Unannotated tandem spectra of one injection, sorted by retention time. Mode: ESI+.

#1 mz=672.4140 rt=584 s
630.390|100
440.246|79
425.743|56
608.845|49

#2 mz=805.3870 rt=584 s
643.299|100
685.315|65
644.302|43
643.322|24
686.316|22
611.228|9
611.256|8
569.226|6
759.392|6
760.402|6

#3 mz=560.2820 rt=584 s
324.132|100
352.164|87
296.102|74
380.194|65
268.067|43
380.695|18
240.038|15
236.065|10
273.094|10
352.673|10

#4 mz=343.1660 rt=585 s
233.072|100
183.075|49
321.183|42
218.112|39
259.091|38
298.675|34
189.046|31
322.137|31
227.101|30
174.078|29

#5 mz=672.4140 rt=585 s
89.066|100
592.401|95
210.122|91
655.354|65
357.146|62
299.122|54
421.335|54
399.167|53
188.103|50
478.466|47

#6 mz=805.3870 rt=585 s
643.300|100
685.308|48
644.305|22
686.315|22
612.252|14
383.201|9
541.245|8
657.315|8
611.247|8
635.280|7

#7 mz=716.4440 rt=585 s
716.454|100
383.204|2
605.387|1

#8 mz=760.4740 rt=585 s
760.480|100
400.188|1
399.187|1
399.169|1
660.244|1
401.177|1
582.350|1
392.705|1

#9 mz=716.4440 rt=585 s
716.452|100
552.931|1
601.183|1
520.919|1
383.217|1
434.231|1
698.432|1
613.376|1
648.309|1
635.360|1

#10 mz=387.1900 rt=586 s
365.210|100
365.713|63
365.729|57
233.069|30
321.124|24
240.115|21
218.092|20
174.064|19
167.061|19
227.107|19

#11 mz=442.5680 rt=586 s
189.047|100
210.123|89
185.086|76
114.058|73
401.193|70
321.115|64
402.200|64
402.169|59
425.280|58
227.132|56

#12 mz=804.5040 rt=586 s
804.507|100
399.198|1
630.898|1
654.177|1
787.420|1
731.777|1
399.186|1
685.318|1
437.719|1
759.345|1

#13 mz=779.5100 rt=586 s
133.087|100
277.220|64
177.115|47
89.060|41
175.098|29
779.510|27
131.072|24
87.045|21
321.243|20
133.097|19

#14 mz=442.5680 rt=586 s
420.237|100
121.063|40
233.065|40
133.089|35
262.206|34
426.353|32
307.176|30
318.189|29
233.191|27
339.311|27

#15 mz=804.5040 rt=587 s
804.507|100
764.192|1
758.481|1
703.268|1
397.231|1
762.977|1
620.200|1
613.681|1
788.682|1
441.213|1

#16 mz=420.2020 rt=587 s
119.095|100
361.247|80
165.101|63
121.065|54
146.985|51
162.137|51
189.168|43
280.176|43
263.115|37
303.235|37

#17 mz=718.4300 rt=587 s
718.438|100
477.315|4
554.295|3
305.183|3
423.272|3
371.169|3
371.324|2
416.152|2
700.392|2
651.882|2

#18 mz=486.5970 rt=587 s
365.148|100
464.248|22
464.265|22
377.130|16
124.027|11
139.084|9
451.229|9
233.076|8
405.220|8
121.061|8

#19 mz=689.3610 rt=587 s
549.481|100
331.150|61
548.206|48
661.349|40
457.701|31
553.728|29
601.345|28
402.941|26
574.207|26
583.454|26

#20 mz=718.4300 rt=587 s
718.438|100
470.181|7
351.103|6
463.179|6
305.183|4
402.224|4
147.125|3
585.182|3
400.185|3
433.888|3

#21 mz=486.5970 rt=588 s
365.148|100
464.251|26
464.271|22
406.171|15
464.748|14
208.141|10
453.312|10
121.065|9
232.070|8
328.653|8

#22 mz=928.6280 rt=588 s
928.623|100
911.602|10
912.591|9
175.097|4
133.087|3
177.116|2
911.573|2
277.219|2
478.794|2
835.774|2

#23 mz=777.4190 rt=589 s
777.428|100
357.155|3
697.469|3
699.797|2
348.157|2
760.362|2
590.669|2
493.239|2
526.035|2
685.300|1

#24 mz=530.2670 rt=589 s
530.274|100
486.771|81
218.115|62
451.212|56
476.327|52
133.088|51
293.040|49
412.249|47
478.282|47
486.263|47

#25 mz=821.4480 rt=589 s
821.440|100
797.010|10
559.072|7
773.353|7
704.215|7
584.262|6
739.982|6
374.201|6
299.191|6
579.350|6

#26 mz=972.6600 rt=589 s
972.654|100
265.121|11
810.414|9
891.162|8
955.299|7
177.109|7
956.621|6
730.415|6
955.620|6
619.806|6

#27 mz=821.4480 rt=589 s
821.455|100
341.165|15
741.310|8
244.164|8
630.286|7
803.898|7
133.087|7
568.212|6
531.201|5
657.852|5

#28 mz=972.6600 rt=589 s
964.890|100
277.221|92
769.066|71
133.084|42
931.323|39
732.239|38
953.746|38
956.640|37
520.121|35
585.414|32

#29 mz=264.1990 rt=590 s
207.033|100
221.123|35
235.148|33
203.091|32
208.031|30
149.024|30
124.013|27
191.009|26
137.134|22
79.057|20

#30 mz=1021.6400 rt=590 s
1021.640|100
417.395|6
842.190|5
345.158|5
975.666|5
533.248|4
1001.878|4
776.645|4
696.336|4
618.639|3

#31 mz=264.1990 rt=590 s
207.028|100
207.036|94
191.003|42
208.037|38
209.125|23
145.072|20
249.059|18
128.148|17
191.009|17
234.131|16

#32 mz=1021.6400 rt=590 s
1021.630|100
712.924|17
521.182|8
686.636|8
979.030|7
980.324|7
947.385|6
779.094|6
78.022|6
242.158|6

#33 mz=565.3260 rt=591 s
259.117|100
453.228|12
260.124|11
418.829|4
119.098|3

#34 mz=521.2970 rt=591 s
215.089|100
409.200|20
297.074|12
410.212|8
216.093|5
354.839|5
387.284|4
335.224|4
444.079|4
253.087|3

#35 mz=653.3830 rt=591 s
347.172|100
347.158|35
555.547|10
612.181|8
293.143|6
240.135|6
380.421|5
552.242|5
229.091|5
404.284|5

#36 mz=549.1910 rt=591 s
435.171|100
423.118|51
312.845|48
238.191|47
268.103|45
179.040|44
486.165|41
422.188|39
491.159|36
303.088|35

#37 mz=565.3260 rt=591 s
259.116|100
260.120|12
260.128|5
453.217|5
453.233|4
454.223|3
371.119|3
528.406|2

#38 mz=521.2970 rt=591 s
215.090|100
409.186|16
216.095|10
297.067|10
481.340|8
161.102|7
409.220|7
409.204|7
477.272|7
503.376|5

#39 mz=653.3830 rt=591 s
347.168|100
541.280|13
348.174|7
589.281|5
352.197|5
411.144|5
608.236|4
584.350|4
199.135|4
283.135|3

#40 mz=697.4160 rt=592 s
697.426|100
391.205|13
391.187|13
392.207|3
131.116|1
603.557|1
683.352|1
369.152|1
467.260|1
370.211|1

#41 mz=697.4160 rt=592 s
391.191|100
391.206|26
374.126|9
585.295|9
392.182|8
658.161|5
437.294|4
666.197|4
574.060|4
598.319|4

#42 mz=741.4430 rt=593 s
741.451|100
435.226|13
435.212|6
436.226|3
556.195|2
625.303|1
629.326|1
581.175|1
339.156|1
705.373|1

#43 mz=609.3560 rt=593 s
303.145|100
609.354|42
237.171|17
469.348|12
517.324|11
497.251|8
355.096|7
510.060|7
592.316|7
422.126|6

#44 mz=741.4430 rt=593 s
741.452|100
435.220|23
505.233|6
436.221|2
160.080|2
670.300|2
557.936|1
124.086|1
573.374|1
265.106|1

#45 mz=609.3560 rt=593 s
609.362|100
303.142|73
303.150|26
184.081|21
489.272|19
251.243|18
304.141|13
301.114|12
467.118|12
436.423|11

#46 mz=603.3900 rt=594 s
603.395|100
551.383|17
319.214|15
509.455|13
107.968|10
521.958|10
371.170|9
234.195|9
415.252|9
271.082|8

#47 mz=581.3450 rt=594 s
581.346|100
521.340|18
171.114|17
297.260|13
564.303|13
59.047|12
101.102|12
361.210|12
229.010|11
526.462|11

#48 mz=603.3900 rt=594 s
546.255|100
381.175|59
133.084|54
596.308|51
469.256|46
563.351|45
354.985|43
124.052|39
585.409|38
513.256|37

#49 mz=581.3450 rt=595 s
266.222|100
288.116|93
497.285|72
528.826|62
358.203|61
363.192|57
234.150|55
276.126|55
217.057|52
101.100|51

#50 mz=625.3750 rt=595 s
389.223|100
612.311|83
211.207|81
297.162|81
569.345|81
544.189|77
568.152|72
210.091|64
538.912|62
591.331|62

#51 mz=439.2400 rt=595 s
317.165|100
299.165|55
295.177|54
266.195|41
340.246|41
203.170|34
357.146|34
340.177|33
228.205|31
161.970|31

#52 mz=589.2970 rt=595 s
256.086|100
207.080|51
144.105|49
353.059|48
407.193|46
548.178|37
133.078|36
447.225|33
89.062|31
282.013|31

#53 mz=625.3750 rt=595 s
530.391|100
119.090|90
539.371|82
500.077|78
539.050|67
549.328|63
591.197|62
210.114|60
432.186|60
503.175|55

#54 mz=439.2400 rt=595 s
439.234|100
317.161|82
344.250|23
114.095|18
293.135|15
215.106|14
398.205|14
421.227|14
237.217|14
288.237|14

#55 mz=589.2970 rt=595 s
568.250|100
360.097|90
504.362|81
549.237|79
290.154|73
318.139|73
515.236|68
179.149|63
267.174|60
533.233|60

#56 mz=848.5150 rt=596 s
848.516|100
831.503|46
832.505|36
133.088|21
225.127|21
647.924|16
269.154|15
177.111|15
313.183|9
371.159|9

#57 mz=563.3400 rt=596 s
441.811|100
229.114|52
507.215|45
239.238|36
263.171|35
109.065|32
367.154|32
138.056|30
362.283|29
536.204|27

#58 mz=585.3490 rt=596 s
585.349|100
185.107|18
273.232|16
545.327|16
165.095|15
263.097|13
327.156|13
395.220|13
390.473|12
285.262|12

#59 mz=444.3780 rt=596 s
311.295|100
312.300|18
127.083|2
199.154|2

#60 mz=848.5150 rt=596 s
848.512|100
831.491|60
373.217|21
89.061|21
177.114|20
832.498|19
225.129|19
133.087|18
506.066|15
327.185|13

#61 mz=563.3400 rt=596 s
523.279|100
303.071|99
111.124|96
327.158|78
92.054|64
171.141|64
339.160|59
503.353|59
336.123|52
436.318|51

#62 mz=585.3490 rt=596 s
401.273|100
227.220|82
544.479|82
255.138|78
337.222|71
339.165|68
316.147|64
327.151|64
415.263|62
293.073|53

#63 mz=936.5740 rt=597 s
936.573|100
225.125|40
147.092|20
859.437|20
920.541|18
251.150|16
152.052|14
133.080|11
784.408|11
358.214|10

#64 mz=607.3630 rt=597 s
351.257|100
590.363|84
445.373|79
602.932|79
519.325|77
567.041|77
383.134|74
462.229|74
278.983|71
335.184|71

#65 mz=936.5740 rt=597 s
936.564|100
177.118|26
225.129|22
417.249|13
309.200|12
815.480|11
133.086|10
621.378|9
876.381|9
919.526|9

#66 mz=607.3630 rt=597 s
371.159|100
175.091|93
529.351|91
547.369|91
140.078|89
439.155|84
554.346|80
487.296|75
492.285|75
567.365|70

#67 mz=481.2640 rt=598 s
227.203|100
399.279|20
317.161|16
463.283|16
395.277|13
75.050|11
264.135|11
302.141|9
464.287|9
347.228|8

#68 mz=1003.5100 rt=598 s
1003.508|100
687.335|16
856.996|3
856.410|3
623.124|2
941.449|2
887.493|2
987.189|2
939.946|2
671.359|2

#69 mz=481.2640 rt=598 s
227.203|100
105.070|20
250.232|9
302.157|9
463.275|8
371.168|7
156.076|7
301.767|7
283.213|6
467.278|6

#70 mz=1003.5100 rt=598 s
1003.497|100
687.333|22
688.329|8
855.501|5
727.439|4
655.334|4
802.434|4
701.396|3
917.969|3
673.035|3

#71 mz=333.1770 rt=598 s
143.085|100
213.168|25
157.104|23
171.084|21
238.124|18
171.119|15
181.026|13
264.098|13
171.079|13
217.072|11

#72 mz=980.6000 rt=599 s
980.614|100
963.591|19
133.089|19
354.235|17
177.114|14
373.218|12
964.567|9
793.333|8
719.336|6
105.072|6

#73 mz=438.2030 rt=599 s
356.243|100
357.157|73
317.175|65
438.202|60
381.270|55
142.940|48
359.295|37
364.200|35
135.082|33
337.208|33

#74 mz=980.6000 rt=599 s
980.591|100
963.580|14
964.573|14
417.248|4
397.256|4
133.087|4
374.230|3
219.124|3
161.119|3
89.063|3

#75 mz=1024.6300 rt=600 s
1024.624|100
1007.588|10
133.085|9
830.851|5
529.321|4
1008.584|4
373.224|4
486.315|4
177.116|3
904.539|3

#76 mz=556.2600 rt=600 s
105.071|100
105.079|82
323.157|64
91.058|62
501.134|54
131.086|53
448.259|46
534.252|44
104.083|42
353.261|37

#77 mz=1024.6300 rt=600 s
1024.621|100
1007.594|15
1008.596|8
903.539|6
133.091|5
628.759|4
417.247|3
509.435|2
769.436|2
265.159|2

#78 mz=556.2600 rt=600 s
105.075|100
105.069|97
217.125|43
229.214|37
512.263|37
177.115|34
534.271|33
497.271|27
147.087|22
527.292|20

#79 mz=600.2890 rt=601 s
133.094|100
578.295|52
184.088|39
578.784|37
459.822|34
541.247|33
105.069|32
102.068|32
89.067|28
382.256|28

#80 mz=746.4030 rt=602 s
746.411|100
227.203|6
227.216|4
557.332|2
557.520|2
706.397|1
661.301|1
622.284|1
177.116|1
460.240|1

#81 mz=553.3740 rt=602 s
227.200|100
525.276|6
506.307|6
228.199|5
448.050|4
337.164|4
491.410|4
544.750|4
517.340|4
131.083|3

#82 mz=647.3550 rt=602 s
506.352|100
604.336|83
603.332|45
506.368|28
505.345|25
605.326|18
422.148|16
505.365|16
606.227|16
521.247|15

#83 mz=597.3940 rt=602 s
227.202|100
456.375|21
228.203|21
455.375|5
260.122|3
508.308|3
308.140|3
267.120|3
105.070|2
557.359|2

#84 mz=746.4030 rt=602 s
746.412|100
227.200|8
227.212|4
526.424|4
705.306|2
447.328|2
548.347|2
706.826|2
168.115|2
730.469|2

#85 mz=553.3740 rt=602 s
227.201|100
238.117|36
228.210|29
432.133|20
349.207|20
509.254|19
535.293|17
339.183|14
91.068|14
228.198|12

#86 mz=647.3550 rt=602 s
604.329|100
506.349|73
605.339|24
603.328|19
524.372|18
348.103|17
210.117|14
144.079|12
507.386|12
523.368|11

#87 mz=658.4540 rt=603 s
227.200|100
133.086|6
228.203|5
641.447|2
177.113|2

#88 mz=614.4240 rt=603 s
227.201|100
228.204|9
228.220|2
133.084|2

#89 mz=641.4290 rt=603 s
227.198|100
227.211|43
228.203|15
133.083|11
89.058|9
371.171|8
228.192|5
133.090|4
541.230|4
623.361|3

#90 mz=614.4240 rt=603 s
227.200|100
228.207|9
133.085|5
133.094|4
598.422|3
498.204|2
475.752|2
219.146|2
480.129|2
89.059|2

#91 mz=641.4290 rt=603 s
227.201|100
228.205|12
133.090|8
336.319|5
262.063|4
360.292|4
371.168|4
460.833|4
177.118|3
333.314|3

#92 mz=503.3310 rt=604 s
381.124|100
422.137|56
380.122|50
422.156|41
421.164|34
381.107|28
372.280|27
417.190|24

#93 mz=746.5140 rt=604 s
227.200|100
227.216|17
228.203|13
133.083|10
133.092|7
729.502|7
177.113|4
666.356|4
315.255|4
730.503|4

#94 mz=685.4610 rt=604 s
227.202|100
133.086|15
228.203|14
371.163|6
668.397|5
599.391|5
89.058|5
676.874|4
373.208|4
359.290|4

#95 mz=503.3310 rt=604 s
381.123|100
422.148|95
380.119|78
380.135|41
422.159|38
443.204|29
382.133|26
127.116|24

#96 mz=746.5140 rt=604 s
227.202|100
729.501|13
228.202|11
746.523|9
359.285|6
177.122|4
133.083|3
133.092|3
271.227|3
219.126|2

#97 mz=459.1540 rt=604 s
245.163|100
213.136|58
100.110|51
253.143|49
313.193|47
441.133|46
361.264|42
384.457|42
179.086|41
136.074|40

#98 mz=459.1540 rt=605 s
414.318|100
124.115|55
280.979|55
133.921|49
174.986|49
228.064|42
383.105|42
291.246|40
223.098|39
168.143|37

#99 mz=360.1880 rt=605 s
278.139|100
246.114|22
126.090|18
179.031|16
126.096|7
279.149|5
218.125|4
279.138|3
180.045|3
319.202|3

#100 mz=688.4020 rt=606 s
629.346|100
688.399|41
629.325|36
505.350|28
630.342|20
506.359|14
347.135|13
453.126|9
468.562|8
651.920|7

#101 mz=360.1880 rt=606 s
278.139|100
126.092|34
246.112|16
279.144|15
179.041|12
179.033|10
247.125|5
163.038|5
319.226|4
236.132|4

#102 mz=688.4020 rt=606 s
629.356|100
629.328|72
505.354|28
630.366|21
506.347|15
371.159|15
647.410|13
505.375|12
404.164|10
547.470|10

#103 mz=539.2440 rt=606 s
315.196|100
394.741|20
316.194|19
490.325|16
452.122|15
283.189|14
499.356|14
293.210|13
403.303|11
239.132|11

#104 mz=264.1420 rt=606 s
221.120|100
91.053|44
149.023|44
235.128|36
208.125|30
130.032|27
249.158|25
116.928|25
115.016|22
222.046|21

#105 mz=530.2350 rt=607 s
366.157|100
512.447|44
366.140|31
365.156|23
367.141|22
227.195|18
365.139|17
490.355|16
387.130|14
371.169|14

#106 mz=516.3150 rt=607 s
498.330|100
499.340|85
366.774|53
371.201|52
371.246|41
476.337|41
438.180|37
445.170|36
103.042|33
149.135|33

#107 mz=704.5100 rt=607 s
563.502|100
564.507|49
655.370|15
281.144|13
622.363|12
578.819|8
617.237|8
630.361|8
413.148|8
312.213|7

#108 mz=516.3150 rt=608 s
498.330|100
103.040|66
488.334|50
221.120|42
498.316|40
462.323|36
162.100|33
263.184|31
489.355|30
400.365|30

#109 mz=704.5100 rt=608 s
563.511|100
564.506|64
563.483|31
614.201|11
265.136|10
563.379|10
114.019|8
642.403|8
237.192|7
670.219|7

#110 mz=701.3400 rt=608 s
701.339|100
531.217|39
603.330|36
595.258|33
577.692|31
659.436|29
431.258|29
549.320|25
667.962|24
655.326|23

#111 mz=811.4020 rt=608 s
811.403|100
606.083|29
471.132|14
691.400|14
695.336|11
766.331|10
677.091|10
485.189|9
794.339|9
305.195|9

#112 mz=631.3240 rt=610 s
582.708|100
346.300|82
579.767|66
377.277|62
446.150|59
395.171|56
311.221|51
376.249|49
293.206|46
590.773|46

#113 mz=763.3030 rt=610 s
763.296|100
567.780|11
539.225|10
625.230|10
384.171|9
746.311|8
755.943|6
479.383|6
745.535|6
460.039|6

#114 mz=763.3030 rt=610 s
763.311|100
666.491|4
338.153|4
415.217|4
647.366|4
83.090|4
720.301|4
668.268|3
471.525|3
638.317|3

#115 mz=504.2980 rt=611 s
305.172|100
357.264|96
357.285|79
357.248|76
424.155|74
414.324|72
231.071|71
383.122|71
377.075|69
373.217|65

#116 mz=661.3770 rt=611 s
520.242|100
564.465|100
563.400|60
621.388|58
195.004|49
622.232|49
209.115|47
221.086|47
473.706|47
567.322|47

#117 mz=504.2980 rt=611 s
143.088|100
335.169|97
417.334|74
424.151|65
289.148|55
423.103|55
135.086|54
185.079|54
381.096|54
381.109|54

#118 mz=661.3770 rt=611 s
584.796|100
630.377|89
299.937|84
555.287|84
512.012|78
133.087|62
621.349|60
625.394|60
603.278|53
123.147|49

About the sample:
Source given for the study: cover crops
Study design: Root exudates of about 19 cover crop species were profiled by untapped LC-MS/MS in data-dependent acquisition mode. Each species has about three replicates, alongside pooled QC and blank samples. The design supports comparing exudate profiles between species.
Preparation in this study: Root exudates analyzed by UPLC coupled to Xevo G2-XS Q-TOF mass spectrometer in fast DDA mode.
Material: root exudate
Data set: CoverCrop RootExudates LCMS/MS DDA
Accession: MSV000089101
